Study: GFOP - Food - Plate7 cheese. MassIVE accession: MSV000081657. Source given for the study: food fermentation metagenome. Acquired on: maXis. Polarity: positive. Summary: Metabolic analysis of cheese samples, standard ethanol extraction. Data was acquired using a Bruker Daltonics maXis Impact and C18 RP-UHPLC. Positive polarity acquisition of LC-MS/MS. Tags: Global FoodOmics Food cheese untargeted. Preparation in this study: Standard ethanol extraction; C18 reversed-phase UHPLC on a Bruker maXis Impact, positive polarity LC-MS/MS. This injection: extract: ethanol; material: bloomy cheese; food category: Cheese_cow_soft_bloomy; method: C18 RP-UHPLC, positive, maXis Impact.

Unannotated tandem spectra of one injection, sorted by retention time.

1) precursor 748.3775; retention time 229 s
Ion m/z: 72.0798 86.0952 136.0732 169.1311 181.0940 187.0683 197.1262 229.1167 231.1663 244.1257 258.1017 264.1300 275.1003 280.1574 292.1253 293.1275 300.1519 328.2177 329.2216 399.2216 413.2363 421.1637 422.1702 457.2596 518.2228 617.2779 746.3821 748.3779
Relative intensity: 7 10 36 26 19 12 45 8 18 9 8 7 8 11 55 8 36 100 19 12 7 34 9 18 7 8 10 18

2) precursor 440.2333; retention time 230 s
Ion m/z: 70.0659 86.0965 120.0782 129.1024 136.0747 169.1337 183.1490 184.1527 199.1808 211.1434 212.1483 227.1745 229.1535 231.1703 259.0971 324.2269 326.2057
Relative intensity: 13 12 2 3 2 2 100 12 9 42 5 5 10 12 5 6 8

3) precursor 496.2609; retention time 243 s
Ion m/z: 70.0651 120.0796 129.1004 130.0848 141.1006 147.1115 169.0952 186.1222 199.1056 201.1214 204.1325 217.1317 219.1453 227.1006 228.1034 245.1262 326.1675 327.1696 338.6842 339.1846 351.1998 352.2029 374.1684 445.2410 450.2665 451.2683 460.7430 473.2358
Relative intensity: 18 63 18 12 58 19 47 8 46 9 51 65 7 100 14 31 47 8 14 9 51 11 20 12 17 8 8 16

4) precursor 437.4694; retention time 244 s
Ion m/z: 70.0649 84.0430 84.0798 102.0539 110.0699 120.0783 129.1002 136.0735 169.1320 188.0692 197.1253 217.1290 226.1516 240.1241 248.1480 254.1461 263.1341 266.1557 274.1488 298.1522 312.1511 320.1599 371.2039 371.6824 372.1859 377.1888 389.2143 395.2001
Relative intensity: 55 24 23 22 100 63 82 78 30 26 13 26 64 17 19 23 28 32 34 15 17 20 15 17 16 22 19 31

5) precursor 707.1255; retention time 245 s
Ion m/z: 70.0640 84.0444 84.0793 101.0681 105.0637 120.0788 129.1007 166.0832 183.1461 198.1196 211.1404 216.0954 216.1311 226.1150 237.1202 339.1982 342.1813 347.1669 354.2097 425.2460 470.2354 524.3105 530.2872 632.3669 632.8666 643.3675 681.8990 682.4023
Relative intensity: 14 13 12 15 15 61 41 100 21 15 15 33 32 39 38 18 18 22 28 20 16 17 25 19 13 26 19 15

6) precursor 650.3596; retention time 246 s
Ion m/z: 70.0642 101.0691 120.0789 129.0997 133.0578 136.0729 166.0838 183.1476 198.1198 213.0846 216.1313 226.1148 230.1103 231.1138 243.1305 256.1611 292.1617 329.1782 339.1987 391.2288 423.2552 425.2696 440.2471 468.2386 469.2415 567.3047 581.3232 582.3294
Relative intensity: 7 3 6 13 5 5 3 3 4 11 3 19 100 11 4 4 6 3 9 8 10 7 4 20 6 4 9 3

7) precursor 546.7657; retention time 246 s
Ion m/z: 70.0643 84.0796 86.0946 104.0509 120.0785 129.0996 141.1003 146.0579 159.0895 169.0960 183.1465 188.0684 189.0742 205.0939 211.1415 219.1454 227.0991 229.1513 230.1105 230.1545 247.1418 263.1351 300.1868 318.1781 384.1855 415.2283 446.2241 529.2546
Relative intensity: 17 9 9 6 18 25 5 15 22 7 18 100 14 27 8 16 7 73 9 10 13 7 12 10 7 6 6 8

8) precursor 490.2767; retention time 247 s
Ion m/z: 70.0645 86.0952 103.0523 115.0844 120.0787 121.0816 129.0992 130.0830 136.0728 147.1107 183.1468 191.1152 192.1170 198.1205 219.1100 226.1152 227.1180 247.1052 249.1547 260.1925 264.1309 292.1267 324.6842 389.1759 390.1797 423.2525 424.2577 474.2687
Relative intensity: 4 11 4 8 100 10 6 6 13 11 3 33 3 11 25 48 6 4 4 8 6 4 4 22 6 11 4 4

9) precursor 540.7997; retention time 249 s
Ion m/z: 70.0646 86.0949 115.0852 120.0787 129.1003 136.0740 159.0894 170.0579 183.1463 187.0835 191.1154 198.1199 200.1366 204.1095 211.1421 219.1096 220.1124 226.1151 227.1155 248.1574 263.1344 264.1318 298.1137 315.1405 375.2066 389.1758 390.1782 502.2559
Relative intensity: 10 12 8 100 36 11 63 28 8 12 49 15 8 25 8 51 8 74 11 13 8 8 17 28 11 46 11 13

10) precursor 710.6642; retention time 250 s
Ion m/z: 110.0696 115.0848 169.1300 197.1256 198.1212 215.1349 226.1145 243.1302 325.1819 339.1957 356.2136 371.1863 468.2383 567.3019 581.3177 626.7801 627.2819 627.7813 644.6518 644.9838 675.7673 676.2695 677.3090 677.6469 677.9969 678.3235 680.3860 710.6648
Relative intensity: 22 22 31 41 27 35 100 63 26 34 23 24 51 30 23 69 41 19 21 22 32 24 36 33 39 20 31 60

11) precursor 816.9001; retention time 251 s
Ion m/z: 143.1154 166.0835 171.1100 233.1243 234.1263 237.1202 261.1194 268.1610 339.1977 347.1653 363.1681 365.1771 444.6968 483.7359 493.2251 575.3093 601.7928 602.2928 613.7930 614.2955 614.7919 649.3101 649.8102 731.8483 732.3513 732.8518 733.3528 816.8985
Relative intensity: 53 30 21 100 13 19 50 18 13 23 12 23 12 12 12 19 15 11 31 19 13 22 13 74 66 40 13 14

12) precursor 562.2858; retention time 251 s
Ion m/z: 70.0644 120.0784 129.1002 136.0726 166.0831 169.1309 181.0944 197.1251 209.0888 217.1299 226.1510 227.1543 245.1243 261.1174 263.1346 264.1379 303.1703 326.1657 355.2061 373.2176 374.2199 389.2125 489.2284 502.2577 508.2824 518.2647 536.2778 537.2816
Relative intensity: 11 27 11 4 9 9 9 8 8 13 26 4 8 4 100 15 5 12 5 13 3 12 5 3 5 4 24 8

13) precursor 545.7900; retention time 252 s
Ion m/z: 70.0643 72.0799 120.0783 129.0996 141.0994 143.1150 147.1102 169.0941 171.1097 199.1039 204.1304 217.1294 218.1329 219.1445 227.0984 228.1017 245.1241 326.1652 327.1681 338.6808 351.1962 352.1991 374.1643 445.2362 450.2624 460.7394 461.2408 473.2310
Relative intensity: 18 8 51 17 11 31 12 10 14 32 34 100 17 13 89 12 39 51 9 16 45 9 13 11 18 24 13 13

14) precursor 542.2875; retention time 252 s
Ion m/z: 70.0642 120.0785 129.0999 130.0837 141.0996 143.1152 147.1101 169.0941 171.1101 186.1211 199.1038 204.1309 217.1297 218.1328 219.1453 227.0984 228.1021 234.1397 245.1238 247.1395 326.1649 338.6805 351.1964 374.1654 445.2363 450.2641 460.7400 473.2305
Relative intensity: 18 100 28 10 15 23 12 16 10 14 36 23 93 12 42 89 9 11 35 16 49 11 33 15 10 14 15 13

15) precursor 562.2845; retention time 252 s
Ion m/z: 70.0640 120.0785 129.1000 136.0734 166.0827 169.1302 181.0938 197.1243 209.0872 217.1289 226.1503 244.1248 245.1232 261.1168 263.1342 264.1376 303.1704 326.1646 355.2040 373.2160 374.2208 389.2121 390.2144 489.2246 508.2823 518.2646 536.2771 537.2791
Relative intensity: 13 28 15 7 8 11 7 9 8 15 30 4 9 5 100 15 5 14 6 13 4 10 4 5 4 5 24 9

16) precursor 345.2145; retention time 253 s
Ion m/z: 70.0642 86.0948 93.0428 95.0589 110.0692 111.0710 120.0789 122.0338 133.0611 137.0570 138.0627 155.0889 163.0714 166.0566 178.1308 179.1322 183.1471 206.1242 223.1510 224.1520 229.1498 233.1362 234.1185 251.1461 252.1507 330.1875
Relative intensity: 14 7 3 2 100 6 3 2 3 32 11 2 5 2 44 4 6 5 84 10 16 3 4 49 7 5

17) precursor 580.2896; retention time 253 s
Ion m/z: 84.0428 86.0949 101.0687 102.0529 110.0687 129.0630 129.0997 132.0993 136.0726 137.0760 178.1299 197.1237 223.1505 224.1528 240.1282 242.1452 243.1289 244.1296 251.1450 354.1589 361.1915 362.1915 376.1832 379.2010 411.7191 412.2192 453.1996 470.2253
Relative intensity: 25 38 11 20 56 12 14 31 98 11 25 29 100 14 11 29 52 9 48 10 28 9 19 14 18 10 8 9

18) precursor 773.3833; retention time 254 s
Ion m/z: 84.0428 86.0944 101.0691 102.0531 110.0693 129.0630 132.0993 136.0724 178.1309 197.1250 223.1503 240.0927 242.1452 243.1287 251.1442 258.1038 260.1545 354.1554 361.1912 371.1869 372.1712 376.1833 379.2002 411.7198 686.6642 730.0212 751.3596 773.3856
Relative intensity: 17 20 17 14 41 13 21 35 14 22 100 26 62 73 53 13 36 14 27 16 23 15 20 21 14 14 15 19

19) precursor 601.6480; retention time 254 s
Ion m/z: 70.0643 72.0795 86.0941 120.0785 129.0994 143.1145 166.0822 169.1286 171.1097 185.1609 197.1237 199.1035 201.1183 213.1543 217.1290 218.1328 226.1147 227.0970 229.1494 237.1188 240.1283 245.1221 326.1653 354.2038 425.2442 524.3065 544.9473 545.2822
Relative intensity: 31 18 16 100 46 46 70 52 24 84 33 42 21 39 96 16 40 76 16 27 19 38 44 19 20 25 16 23

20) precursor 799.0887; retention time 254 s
Ion m/z: 70.0637 101.0679 120.0782 166.0827 169.1299 185.1608 197.1242 198.1218 213.1552 226.1140 237.1181 310.2065 347.1647 354.2062 356.1861 365.1752 425.2426 455.2547 524.3087 525.3121 575.3077 621.3564 649.3338 649.6683 706.3459 720.4228 728.3743 797.4355
Relative intensity: 12 19 44 90 81 100 51 16 63 45 54 30 23 44 12 22 38 12 52 12 12 20 13 19 19 23 13 20

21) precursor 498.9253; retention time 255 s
Ion m/z: 70.0638 84.0785 120.0775 121.0807 129.0988 141.0984 147.1089 169.0928 186.1190 199.1027 217.1280 218.1307 219.1435 220.1465 227.0968 240.1285 245.1220 247.1378 258.1380 276.1480 316.1582 326.1626 333.1822 404.2404 461.2605 462.2246 467.2438 467.7457
Relative intensity: 8 5 100 10 28 15 4 15 15 14 28 4 40 7 27 4 12 16 8 6 4 10 4 4 10 5 7 4

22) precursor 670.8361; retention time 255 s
Ion m/z: 110.0683 136.0717 173.1239 174.1265 201.1181 202.1211 217.1275 235.1381 245.1226 261.1158 270.1124 300.1840 301.1871 317.6602 337.2144 365.2083 439.7177 440.2213 463.2416 474.2702 480.2430 502.2637 521.2487 521.7481 537.2642 617.2913 634.3138 635.3171
Relative intensity: 7 21 59 6 100 11 21 9 13 6 31 52 10 7 14 10 10 6 6 7 10 14 11 8 10 6 70 25

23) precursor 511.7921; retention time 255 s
Ion m/z: 70.0639 72.0793 86.0941 120.0784 136.0723 185.1602 186.1636 213.1545 233.1225 234.1266 235.1374 239.1442 261.1164 262.1196 263.1311 275.1447 295.1566 349.1785 360.1831 402.2029 405.7180 406.2211 406.7218 419.2300 434.2283 437.2388 451.2561 499.2536
Relative intensity: 24 14 45 13 74 98 16 18 100 16 37 34 61 11 24 14 18 10 13 23 79 43 12 16 27 15 21 13

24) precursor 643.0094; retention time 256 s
Ion m/z: 70.0634 86.0943 101.0676 129.0992 136.0717 137.0750 155.0773 175.1143 181.0925 183.1446 211.1383 240.1649 249.1534 250.1556 266.1078 268.1582 277.1467 292.1232 310.1694 310.2034 339.2303 351.1941 367.2243 379.1881 464.7401 465.2431 478.2534 530.3272
Relative intensity: 6 15 9 9 100 10 19 9 6 18 12 8 47 11 8 16 15 7 6 7 6 17 7 8 12 6 6 12

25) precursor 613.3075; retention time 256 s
Ion m/z: 70.0637 120.0775 121.0807 129.0980 141.0982 169.0927 186.1186 199.1024 217.1278 218.1313 219.1434 220.1459 227.0963 228.0994 240.1279 245.0705 245.1220 247.1374 248.1402 262.0966 263.1330 316.1576 318.1741 326.1624 374.1613 473.2273 507.2505 507.5854
Relative intensity: 8 100 10 14 15 20 9 18 39 6 84 13 37 4 6 5 17 40 8 9 7 6 6 21 6 6 5 5

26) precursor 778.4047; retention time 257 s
Ion m/z: 116.0688 136.0733 137.0764 169.1309 181.0945 197.1254 258.1042 264.1299 275.0987 292.1248 293.1277 310.2081 404.1396 421.1653 422.1690 568.3258 568.8276 569.3277 573.3052 617.2829 632.8455 633.3456 720.8743 721.3751 730.3660 769.4236 770.4250 778.4041
Relative intensity: 8 89 8 26 53 23 14 12 20 100 18 9 9 60 14 31 20 8 9 9 10 8 9 9 13 25 11 52

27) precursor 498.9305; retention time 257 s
Ion m/z: 70.0642 72.0797 84.0795 120.0788 121.0821 129.0996 141.0997 169.0946 186.1206 199.1042 201.1193 217.1301 218.1321 219.1459 220.1479 227.0998 245.1249 247.1397 258.1404 276.1506 316.1604 318.1758 326.1659 333.1856 461.2648 462.2274 467.2483 467.7468
Relative intensity: 7 4 4 100 10 28 15 17 17 14 5 27 4 37 6 28 10 16 8 5 4 5 10 6 11 4 5 4

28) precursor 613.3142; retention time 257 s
Ion m/z: 70.0644 120.0786 121.0819 129.1000 141.0996 169.0947 173.1256 186.1207 199.1042 201.1192 217.1300 218.1342 219.1460 220.1491 227.0988 240.1315 245.0737 245.1251 247.1405 248.1432 262.0986 263.1347 316.1595 326.1676 333.1880 374.1633 507.2526 520.2806
Relative intensity: 9 100 10 17 15 21 6 7 18 13 34 5 80 13 38 6 5 15 35 6 8 6 5 20 5 5 5 10

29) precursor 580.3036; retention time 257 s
Ion m/z: 70.0644 120.0784 129.1004 136.0746 141.0993 166.0838 169.0940 219.1460 220.1482 247.1402 248.1431 263.1348 264.1385 265.1395 318.1765 334.1707 335.1735
Relative intensity: 6 18 3 3 10 4 11 32 4 21 4 100 18 2 4 17 3

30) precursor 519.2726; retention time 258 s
Ion m/z: 70.0642 86.0953 110.0693 116.0689 120.0785 127.0847 129.1005 136.0732 137.0755 155.0786 169.1311 177.0998 181.0936 197.1246 199.1053 217.1296 227.0982 258.1032 264.1294 275.0981 292.1239 293.1299 313.6860 326.1664 338.1311 393.2212 410.2436 421.1666
Relative intensity: 13 11 6 49 21 6 8 100 8 15 35 7 42 19 6 11 11 6 6 10 32 6 6 6 9 8 9 17

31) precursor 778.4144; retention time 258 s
Ion m/z: 116.0695 136.0748 137.0779 169.1328 181.0964 197.1274 240.0965 249.1583 258.1068 264.1333 275.1016 277.1534 292.1278 293.1306 310.2095 371.1911 406.1957 421.1702 422.1746 534.2540 568.3317 568.8337 632.8539 647.3378 730.3746 769.4320 770.4315 778.4163
Relative intensity: 10 100 9 28 54 25 10 21 30 11 21 21 98 19 9 13 14 56 14 18 28 20 9 12 10 22 10 50

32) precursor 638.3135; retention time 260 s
Ion m/z: 70.0650 102.0538 120.0796 166.0851 199.1061 201.1215 217.1317 218.1351 227.1007 228.1034 229.1159 245.1264 246.1292 265.1522 298.1748 326.1685 327.1723 346.1736 356.1586 374.1681 375.1718 445.2412 446.2437 473.2359 474.2382 491.2462 492.2490 638.3134
Relative intensity: 8 6 26 13 29 15 41 6 100 12 10 51 9 15 5 46 8 7 6 83 19 22 6 35 9 34 10 52

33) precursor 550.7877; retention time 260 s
Ion m/z: 70.0652 86.0946 133.0592 136.0740 155.0804 173.1272 183.1476 184.1497 187.1419 201.1194 211.1435 213.0856 215.1350 217.1318 230.1112 231.1143 235.1425 240.1686 245.1267 252.1315 263.1362 284.1578 337.2212 338.2228 365.2145 366.2175 399.2007 439.2879
Relative intensity: 11 7 10 33 26 22 31 7 7 9 8 19 6 23 100 13 21 8 16 15 13 8 44 8 24 7 10 8

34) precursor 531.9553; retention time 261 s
Ion m/z: 70.0651 72.0806 103.0539 120.0792 121.0826 129.1004 141.1005 169.0954 186.1214 199.1054 217.1312 218.1348 219.1470 220.1504 227.1000 240.1310 245.1259 246.1784 247.1415 248.1431 316.1596 326.1679 333.1894 374.1679 445.2397 462.2313 516.7833 517.2849
Relative intensity: 6 4 4 100 12 30 16 16 14 16 30 5 55 8 34 11 14 8 20 4 4 13 4 4 4 8 8 6

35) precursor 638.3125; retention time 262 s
Ion m/z: 70.0643 102.0535 120.0790 166.0845 199.1058 201.1215 217.1305 218.1358 227.0999 228.1034 229.1147 245.1258 246.1294 265.1510 298.1745 326.1680 327.1706 333.0595 346.1735 374.1672 375.1696 445.2394 446.2406 473.2350 474.2371 491.2442 492.2461 638.3116
Relative intensity: 9 7 26 15 29 18 41 6 100 13 10 50 8 15 7 43 10 31 8 84 16 22 5 34 8 39 12 52

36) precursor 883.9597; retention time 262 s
Ion m/z: 136.0742 147.0748 173.1262 201.1214 202.1241 217.1308 227.1009 235.1423 244.1265 245.1279 255.1682 300.1885 301.1914 408.1898 435.2552 463.2500 502.2716 530.2764 530.7773 560.3016 652.3342 652.8376 653.3390 733.8671 734.3657 734.8702 816.4293 883.9579
Relative intensity: 8 10 18 56 6 10 4 5 100 19 5 67 11 4 6 10 4 5 4 4 13 10 5 10 9 4 8 23

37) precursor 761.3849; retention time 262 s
Ion m/z: 120.0796 159.1111 187.1067 212.1368 226.1156 269.1033 295.1375 296.1573 323.1676 363.1736 380.1679 392.1885 393.1906 395.2238 397.1609 410.1988 485.2354 485.7362 533.7599 632.8094 640.3578 673.3347 682.3454 682.8439 747.8652 748.3629 748.8654 759.3286
Relative intensity: 38 35 24 25 26 43 36 23 61 21 46 100 22 26 37 48 50 27 22 26 45 46 43 36 47 36 21 30

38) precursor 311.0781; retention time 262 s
Ion m/z: 92.0485 108.0432 109.0453 110.0588 125.0567 127.0489 141.0509 154.0596 155.0668 156.0094 156.0751 157.0118 157.0771 173.0559 218.0213 230.0763 245.1003 311.0776
Relative intensity: 18 39 3 3 3 4 4 12 9 42 100 3 7 9 10 4 13 20

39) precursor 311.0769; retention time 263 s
Ion m/z: 92.0481 93.0534 108.0430 109.0449 110.0590 125.0562 127.0484 141.0501 154.0591 155.0661 156.0092 156.0745 157.0124 157.0777 173.0570 218.0198 230.0768 245.0994 311.0774
Relative intensity: 19 2 39 2 3 3 4 4 13 8 40 100 2 6 9 8 5 12 17

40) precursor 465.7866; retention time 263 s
Ion m/z: 70.0651 84.0432 86.0954 110.0695 130.0478 131.0517 138.0641 147.0743 178.1314 183.1467 184.1498 206.1256 211.1414 212.1450 223.1526 224.1558 251.1470 252.1492 260.1578 308.1928 319.2084 324.2240 348.1993 393.2838 421.2756 433.2863 461.2819 462.2855
Relative intensity: 10 10 20 57 82 6 9 91 29 64 10 8 82 11 99 14 100 17 22 25 9 14 10 10 21 12 83 27

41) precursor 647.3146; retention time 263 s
Ion m/z: 70.0647 86.0946 110.0690 120.0780 129.0988 136.0725 147.0745 147.1121 157.0956 159.0896 183.1468 184.1509 188.0685 205.0957 206.1003 211.1415 212.1451 223.1525 233.0921 251.1484 318.1765 319.1811 330.1429 333.0588 334.0601 415.2288 416.2332 417.2376
Relative intensity: 11 4 4 4 4 5 4 3 19 4 100 13 13 46 7 81 12 4 20 3 39 9 12 6 3 92 26 3

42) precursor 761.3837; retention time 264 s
Ion m/z: 120.0794 159.1106 187.1060 212.1369 226.1152 269.1042 295.1368 296.1567 323.1671 363.1722 380.1668 380.6692 392.1885 393.1898 395.2244 397.1611 410.1967 485.2330 485.7364 526.2637 632.8049 640.3589 673.3317 682.3419 682.8434 747.8608 748.3641 759.3262
Relative intensity: 42 33 25 24 27 51 43 27 58 24 55 24 100 30 23 44 55 50 29 26 29 56 49 48 37 49 38 28

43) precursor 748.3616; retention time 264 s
Ion m/z: 104.0515 175.1051 183.1468 184.1504 185.0900 188.0693 203.0994 205.0942 211.1414 212.1441 229.0981 314.1136 316.1287 318.1773 319.1802 334.1390 341.1786 342.1812 413.1807 415.2291 416.2318 417.2353 431.1907 516.2770 544.2719 546.2670 547.2699 748.3610
Relative intensity: 8 5 46 6 13 5 12 12 52 7 4 7 13 22 4 5 3 10 3 100 26 4 9 4 6 14 4 9

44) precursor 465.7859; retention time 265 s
Ion m/z: 70.0647 84.0433 86.0954 110.0694 120.0793 130.0480 138.0644 147.0742 178.1313 183.1469 184.1496 191.1152 206.1253 211.1415 212.1432 223.1522 224.1552 251.1469 252.1494 260.1569 308.1929 324.2242 348.1979 393.2809 421.2759 433.2864 461.2812 462.2834
Relative intensity: 12 11 26 67 21 83 8 81 31 71 10 17 10 73 10 100 17 99 16 17 21 11 9 7 19 12 69 23

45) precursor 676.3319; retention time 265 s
Ion m/z: 70.0642 104.0512 120.0788 129.1005 166.0841 169.1312 181.0950 197.1253 201.1031 209.0894 217.1308 226.1518 229.0976 245.1247 263.1352 264.1384 326.1664 361.2199 376.1638 377.1657 389.2133 392.1747 417.2138 431.2157 489.2278 588.2969 633.3286 676.3316
Relative intensity: 6 8 9 5 10 4 8 4 7 7 14 20 8 10 100 17 7 3 15 4 9 3 3 4 3 4 4 8

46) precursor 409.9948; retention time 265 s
Ion m/z: 84.0429 84.0790 86.0962 91.0530 102.0535 112.0850 115.0852 119.0474 129.0632 129.0996 130.0848 136.0737 137.0778 147.0725 147.1099 193.0948 197.1252 199.1787 214.1525 225.1665 249.1557 253.1642 258.1047 270.1890 277.1500 308.1560 334.1710 335.1731
Relative intensity: 6 10 18 5 5 3 4 9 6 13 6 100 10 3 5 10 5 3 4 4 28 10 3 3 15 3 13 3

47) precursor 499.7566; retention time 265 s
Ion m/z: 84.0435 86.0959 101.0693 102.0531 129.0647 132.1000 136.0734 137.0767 193.0941 197.1264 204.1362 215.1362 221.0892 240.0947 242.1462 243.1303 244.1325 249.1566 250.1602 277.1501 278.1523 289.1505 334.1721 335.1727 354.1620 469.2386 470.2432 497.2322
Relative intensity: 9 15 4 6 5 16 100 10 14 15 4 4 11 3 12 25 4 41 7 27 5 4 37 8 4 9 3 5

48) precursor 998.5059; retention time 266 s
Ion m/z: 136.0739 242.1469 243.1307 249.1563 260.1561 277.1514 334.1721 335.1740 371.1874 372.1765 389.1980 447.2539 463.2123 469.2390 497.2334 498.2353 502.2802 576.2944 582.3222 610.3163 626.2740 711.3614 722.3615 739.3570 740.3589 867.4130 868.4151 998.5067
Relative intensity: 11 7 16 13 20 17 52 9 15 7 12 10 13 27 26 7 13 7 15 18 7 8 9 21 10 16 9 100

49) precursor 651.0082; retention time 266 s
Ion m/z: 70.0644 120.0787 121.0820 129.1000 141.0999 169.0946 186.1205 199.1048 217.1302 218.1327 219.1457 220.1487 227.0988 228.1025 240.1304 243.1318 244.0894 245.1242 247.1402 248.1428 316.1615 318.1758 326.1664 333.1877 374.1660 473.2311 544.9510 545.2847
Relative intensity: 5 100 10 11 15 21 8 15 36 6 92 14 35 4 5 5 6 17 49 8 6 7 19 5 6 5 6 6

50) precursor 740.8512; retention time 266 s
Ion m/z: 70.0646 166.0837 167.0795 185.0892 209.0891 217.1301 218.1333 226.1516 233.0917 245.1246 261.0862 263.1350 264.1382 326.1660 358.1377 374.1655 389.2122 392.1752 470.2693 489.2286 585.3306 588.2939 610.8123 611.3134 611.8143 633.3295 714.3707 715.3742
Relative intensity: 5 8 6 13 5 22 4 21 22 13 10 100 17 6 4 5 7 4 4 4 4 6 13 11 5 8 15 7

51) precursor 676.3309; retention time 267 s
Ion m/z: 70.0645 104.0506 120.0784 129.1006 136.0730 166.0832 169.1306 181.0947 197.1248 201.1032 209.0885 217.1299 226.1512 227.1562 229.0951 245.1243 263.1349 264.1379 326.1657 374.1634 376.1629 377.1691 389.2111 431.2123 489.2250 545.7673 633.3305 676.3315
Relative intensity: 8 10 14 6 7 12 8 11 5 8 9 15 25 5 6 10 100 20 9 5 17 4 11 5 7 4 4 8
